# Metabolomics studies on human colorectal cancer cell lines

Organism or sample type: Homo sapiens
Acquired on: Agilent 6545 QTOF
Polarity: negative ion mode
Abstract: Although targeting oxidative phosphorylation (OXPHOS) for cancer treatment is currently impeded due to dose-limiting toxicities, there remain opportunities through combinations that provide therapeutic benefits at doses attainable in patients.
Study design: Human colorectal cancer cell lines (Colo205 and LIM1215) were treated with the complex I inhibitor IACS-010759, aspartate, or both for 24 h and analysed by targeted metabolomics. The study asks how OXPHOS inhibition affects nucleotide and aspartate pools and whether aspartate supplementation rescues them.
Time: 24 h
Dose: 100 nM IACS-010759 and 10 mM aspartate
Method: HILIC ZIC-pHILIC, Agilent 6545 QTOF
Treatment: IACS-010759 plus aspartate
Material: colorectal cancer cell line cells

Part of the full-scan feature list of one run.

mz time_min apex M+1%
299.147 7.20 2.0e3 -
215.056 7.20 2.0e3 -
124.991 7.21 9.9e3 -
174.023 7.21 9.4e3 -
129.055 7.21 8.3e3 -
146.026 7.21 7.0e3 -
125.005 7.21 5.6e3 -
174.041 7.21 4.9e3 -
203.111 7.21 4.3e3 -
217.108 7.21 4.2e3 -
331.139 7.21 3.9e3 -
394.183 7.21 2.9e3 -
217.126 7.21 2.9e3 -
96.960 7.21 2.7e3 -
98.025 7.21 2.5e3 -
203.055 7.21 2.5e3 -
323.112 7.21 2.3e3 -
183.066 7.21 2.2e3 -
417.096 7.22 9.6e3 -
766.537 7.29 2.3e3 -
195.005 7.29 2.1e3 -
352.098 7.35 4.4e3 -
444.997 7.35 3.3e3 -
494.995 7.35 2.8e3 -
248.023 7.38 4.0e3 -
544.992 7.38 2.4e3 -
198.971 7.40 2.0e3 -
594.989 7.42 2.1e3 -
247.453 7.43 3.8e3 -
436.110 7.45 2.2e3 -
122.967 7.51 2.2e3 -
149.995 7.51 2.0e3 -
352.098 7.52 4.9e3 -
444.997 7.54 3.7e3 -
418.099 7.54 3.1e3 -
594.989 7.58 2.3e3 -
81.046 7.60 2.0e3 -
544.992 7.61 2.5e3 -
247.458 7.63 3.6e3 -
120.053 7.64 3.8e3 -
192.085 7.64 3.3e3 -
560.900 7.68 8.9e3 -
188.035 7.68 5.4e3 -
188.052 7.68 3.0e3 -
416.111 7.69 2.8e3 -
250.979 7.69 2.4e3 -
84.021 7.69 2.3e3 -
134.006 7.70 5.6e3 -
325.203 7.70 3.6e3 -
342.025 7.70 2.6e3 -
144.045 7.72 3.2e3 -
80.965 7.72 2.5e3 -
154.037 7.73 2.2e3 -
122.968 7.73 2.1e3 -
112.015 7.75 6.2e3 -
498.978 7.75 2.2e3 -
494.995 7.76 2.8e3 -
112.028 7.76 2.8e3 -
177.023 7.77 3.5e3 -
444.996 7.79 3.1e3 -
250.975 7.79 2.0e3 -
150.056 7.81 2.1e3 -
250.978 7.82 2.6e3 -
436.111 7.84 2.2e3 -
168.066 7.85 1.0e4 -
168.082 7.85 5.3e3 -
418.099 7.85 3.5e3 -
350.016 7.86 2.0e3 -
120.053 7.87 4.6e3 -
60.993 7.90 2.0e3 -
331.003 7.91 2.1e3 -
435.106 7.93 8.1e3 -
247.454 7.96 3.8e3 -
416.111 7.96 3.0e3 -
391.093 7.96 2.1e3 -
352.098 7.97 6.2e3 -
353.102 8.01 2.1e3 -
339.221 8.03 2.9e3 -
253.018 8.03 2.4e3 -
293.196 8.07 2.2e3 -
252.034 8.09 5.4e3 -
187.108 8.09 2.0e3 -
311.188 8.13 4.2e3 -
603.987 8.16 3.1e3 -
162.023 8.16 2.2e3 -
120.053 8.17 4.6e3 -
471.966 8.17 3.1e3 -
329.115 8.17 2.0e3 -
84.009 8.18 2.1e3 -
344.041 8.19 3.1e3 -
242.961 8.19 2.2e3 -
544.992 8.20 2.3e3 -
434.099 8.22 3.7e3 -
418.100 8.22 2.8e3 -
192.033 8.25 5.7e3 -
247.455 8.25 3.5e3 -
339.221 8.25 2.7e3 -
245.918 8.25 2.4e3 -
250.976 8.26 2.4e3 -
172.098 8.27 2.3e3 -
373.105 8.27 2.0e3 -
192.050 8.28 3.5e3 -
416.112 8.31 2.9e3 -
494.994 8.31 2.4e3 -
169.098 8.35 2.5e3 -
217.120 8.35 2.1e3 -
247.451 8.36 3.6e3 -
265.148 8.37 2.2e3 -
252.087 8.38 6.1e3 28
138.019 8.38 2.1e3 -
331.001 8.39 2.9e3 -
164.035 8.39 2.1e3 -
435.106 8.40 9.5e3 -
258.940 8.41 2.1e3 -
108.020 8.41 2.1e3 -
252.106 8.43 3.3e3 -
342.025 8.43 2.7e3 -
295.003 8.43 2.5e3 -
326.030 8.44 2.3e3 -
326.187 8.44 2.2e3 -
599.155 8.44 2.1e3 -
267.160 8.44 2.1e3 -
120.054 8.47 4.3e3 -
562.900 8.47 4.0e3 -
498.953 8.47 3.8e3 -
498.978 8.47 2.1e3 -
560.899 8.48 8.5e3 -
436.110 8.48 3.1e3 -
223.170 8.48 2.2e3 -
96.978 8.52 2.0e3 -
138.019 8.53 2.5e3 -
352.098 8.54 7.4e3 -
581.959 8.54 2.4e3 -
322.098 8.55 9.3e3 -
469.944 8.55 2.8e3 -
252.107 8.56 2.6e3 -
436.087 8.59 5.0e3 -
394.998 8.59 3.6e3 -
444.997 8.59 3.3e3 -
250.978 8.59 2.5e3 -
326.035 8.62 2.4e3 -
252.015 8.64 1.0e4 17
187.078 8.64 8.1e3 -
188.058 8.65 2.8e3 -
297.153 8.66 4.0e3 -
281.003 8.66 3.1e3 -
494.994 8.66 2.3e3 -
282.102 8.68 3.9e3 -
379.932 8.68 2.0e3 -
353.101 8.70 2.4e3 -
560.899 8.71 8.4e3 -
323.079 8.71 4.0e3 -
233.020 8.72 5.0e3 -
344.040 8.72 3.2e3 -
471.967 8.72 3.1e3 -
571.213 8.73 2.3e3 -
311.188 8.74 6.0e3 -
594.990 8.74 2.0e3 -
96.978 8.78 3.3e3 -
189.030 8.78 2.0e3 -
120.053 8.79 4.2e3 -
94.005 8.79 2.4e3 -
283.286 8.79 2.2e3 -
293.197 8.80 2.1e3 -
87.008 8.81 2.0e3 -
325.205 8.82 5.2e3 -
352.098 8.83 7.7e3 -
342.027 8.83 2.6e3 -
283.282 8.84 2.3e3 -
344.044 8.85 3.6e3 -
693.971 8.85 2.1e3 -
339.221 8.88 2.7e3 -
326.031 8.88 2.3e3 -
132.013 8.90 2.4e3 -
189.036 8.90 2.1e3 -
344.040 8.91 2.7e3 -
389.079 8.92 2.2e3 -
258.941 8.92 2.0e3 -
154.037 8.93 2.2e3 -
353.100 8.93 2.1e3 -
416.111 8.94 3.1e3 -
160.062 8.96 2.7e3 -
416.088 8.98 6.7e3 -
331.002 9.00 2.5e3 -
352.098 9.01 7.9e3 -
250.977 9.03 2.4e3 -
709.314 9.05 2.1e3 -
164.035 9.05 2.0e3 -
471.967 9.06 2.8e3 -
283.286 9.06 2.1e3 -
134.047 9.07 6.1e3 -
394.997 9.07 4.2e3 -
344.041 9.08 3.0e3 -
400.077 9.08 2.8e3 -
172.974 9.08 2.3e3 -
373.083 9.09 2.5e3 -
247.457 9.10 3.6e3 -
134.062 9.10 3.4e3 -
445.224 9.10 3.1e3 -
353.101 9.11 2.6e3 -
326.030 9.12 2.3e3 -
339.221 9.14 2.3e3 -
111.014 9.14 2.0e3 -
416.112 9.15 3.5e3 -
828.990 9.15 3.0e3 -
265.150 9.17 2.3e3 -
115.934 9.17 2.0e3 -
418.076 9.18 6.5e3 24
110.976 9.18 5.5e3 -
295.002 9.18 2.3e3 -
189.036 9.18 2.3e3 -
357.931 9.20 2.0e3 -
352.098 9.23 9.2e3 -
297.173 9.23 2.3e3 -
120.053 9.24 4.8e3 -
331.000 9.24 2.5e3 -
267.160 9.24 2.2e3 -
544.320 9.25 2.6e3 -
79.958 9.25 2.3e3 -
255.252 9.25 2.0e3 -
104.011 9.26 5.2e3 -
265.148 9.27 2.9e3 -
571.187 9.28 6.6e3 37
416.113 9.28 3.1e3 -
344.041 9.28 2.5e3 -
446.226 9.28 2.2e3 -
444.204 9.29 5.1e3 -
548.177 9.29 3.3e3 -
544.992 9.29 2.4e3 -
226.089 9.30 4.8e3 -
385.073 9.30 3.0e3 -
309.112 9.30 2.1e3 -
516.262 9.30 2.1e3 -
88.052 9.32 9.8e3 -
459.196 9.32 5.6e3 -
262.067 9.32 3.2e3 -
282.102 9.33 7.1e3 -
240.085 9.33 7.1e3 -
240.103 9.33 3.8e3 -
321.101 9.34 6.1e3 -
544.294 9.34 5.3e3 37
171.013 9.34 2.2e3 -
549.175 9.35 6.8e3 32
170.997 9.35 4.1e3 -
399.058 9.35 3.4e3 -
99.045 9.35 2.6e3 -
293.197 9.35 2.0e3 -
66.020 9.36 3.3e3 -
544.321 9.36 2.9e3 -
494.993 9.36 2.7e3 -
558.310 9.36 2.7e3 -
346.014 9.36 2.2e3 -
530.279 9.37 5.2e3 -
244.118 9.37 4.5e3 -
211.097 9.37 3.4e3 -
195.005 9.37 2.2e3 -
283.286 9.37 2.1e3 -
303.079 9.37 2.0e3 -
86.012 9.38 8.3e3 -
456.235 9.38 4.5e3 -
247.456 9.38 3.4e3 -
344.053 9.38 2.7e3 -
226.108 9.38 2.5e3 -
467.182 9.38 2.0e3 -
323.101 9.40 4.6e3 -
392.091 9.40 4.6e3 -
250.976 9.40 2.4e3 -
138.018 9.40 2.2e3 -
489.164 9.40 2.0e3 -
244.100 9.41 8.7e3 21
147.086 9.41 2.5e3 -
436.112 9.42 2.3e3 -
392.068 9.43 7.8e3 29
233.039 9.43 2.5e3 -
283.283 9.43 2.4e3 -
172.078 9.43 2.2e3 -
324.080 9.44 3.2e3 -
84.021 9.46 3.3e3 -
281.003 9.47 4.0e3 -
331.001 9.47 2.5e3 -
243.103 9.49 2.7e3 -
96.978 9.49 2.4e3 -
120.053 9.50 4.1e3 -
295.003 9.50 2.3e3 -
422.036 9.50 2.0e3 -
330.980 9.51 4.7e3 -
243.122 9.51 2.1e3 -
84.009 9.51 2.1e3 -
164.033 9.51 2.0e3 -
417.095 9.52 1.0e4 -
459.220 9.52 2.2e3 -
381.000 9.53 2.1e3 -
164.002 9.54 7.0e3 -
303.074 9.55 4.6e3 -
247.454 9.56 3.1e3 -
405.066 9.56 2.0e3 -
394.998 9.58 4.5e3 -
603.987 9.58 2.7e3 -
560.900 9.59 9.0e3 -
305.066 9.59 2.8e3 -
408.059 9.61 2.7e3 -
406.061 9.62 6.4e3 -
303.088 9.62 4.2e3 -
445.224 9.62 2.6e3 -
303.069 9.63 6.7e3 -
1005.008 9.64 2.1e3 -
304.083 9.65 8.8e3 -
258.941 9.65 2.5e3 -
250.981 9.67 2.2e3 -
352.097 9.68 4.0e3 -
405.041 9.68 3.1e3 -
138.019 9.68 2.2e3 -
484.015 9.69 2.0e3 -
1005.954 9.71 3.8e3 -
164.019 9.71 2.5e3 -
498.979 9.71 2.1e3 -
331.001 9.71 2.0e3 -
603.960 9.78 5.7e3 -
120.053 9.79 4.0e3 -
416.112 9.79 2.3e3 -
256.938 9.79 2.2e3 -
1004.955 9.81 2.6e3 -
188.898 9.81 2.5e3 -
108.020 9.81 2.2e3 -
334.896 9.83 2.3e3 -
471.966 9.85 2.9e3 -
130.065 9.87 4.8e3 -
331.001 9.87 2.8e3 -
1005.993 9.87 2.3e3 -
281.118 9.88 3.1e3 -
258.939 9.88 2.9e3 -
256.919 9.89 4.4e3 -
444.997 9.91 2.8e3 -
373.084 9.91 2.2e3 -
130.051 9.94 1.0e4 -
197.958 9.94 2.0e3 -
352.099 9.96 4.9e3 -
416.112 9.98 2.1e3 -
166.033 10.06 7.4e3 -
216.087 10.06 2.9e3 -
603.987 10.06 2.1e3 -
1007.000 10.07 2.1e3 -
330.980 10.08 5.2e3 -
227.092 10.08 2.8e3 -
135.045 10.12 3.2e3 -
182.070 10.13 2.5e3 -
250.977 10.14 2.4e3 -
283.284 10.15 2.2e3 -
331.001 10.15 2.1e3 -
258.940 10.16 3.5e3 -
381.006 10.16 2.1e3 -
435.105 10.17 7.2e3 -
191.076 10.17 3.0e3 -
444.997 10.18 3.3e3 -
180.034 10.21 3.3e3 -
471.967 10.21 2.6e3 -
494.994 10.24 3.1e3 -
355.015 10.24 2.1e3 -
182.054 10.25 4.1e3 -
326.030 10.26 2.7e3 -
373.082 10.26 2.4e3 -
189.032 10.27 2.2e3 -
336.897 10.30 2.6e3 -
603.988 10.30 2.5e3 -
250.977 10.30 2.5e3 -
172.061 10.31 5.2e3 -
172.077 10.31 3.0e3 -
196.045 10.31 2.7e3 -
391.093 10.31 2.2e3 -
418.099 10.32 3.5e3 -
436.110 10.34 2.6e3 -
494.996 10.34 2.6e3 -
196.029 10.35 4.3e3 -
60.993 10.35 2.0e3 -
416.111 10.36 3.4e3 -
339.221 10.36 2.2e3 -
325.205 10.38 4.1e3 -
79.958 10.38 2.3e3 -
173.093 10.39 8.0e3 -
311.188 10.39 4.3e3 -
298.913 10.43 2.1e3 -
312.171 10.47 2.2e3 -
147.066 10.49 2.1e3 -
173.109 10.50 4.3e3 -
288.983 10.50 2.4e3 -
411.089 10.50 2.1e3 -
265.148 10.51 2.0e3 -
252.015 10.52 9.7e3 -
252.034 10.53 5.6e3 -
233.039 10.53 2.2e3 -
435.106 10.54 8.3e3 -
79.958 10.54 2.2e3 -
342.025 10.56 2.8e3 -
133.992 10.56 2.0e3 -
352.098 10.57 9.1e3 -
560.900 10.57 9.0e3 -
139.999 10.59 2.1e3 -
603.988 10.61 3.2e3 -
344.041 10.61 2.9e3 -
394.998 10.63 4.2e3 -
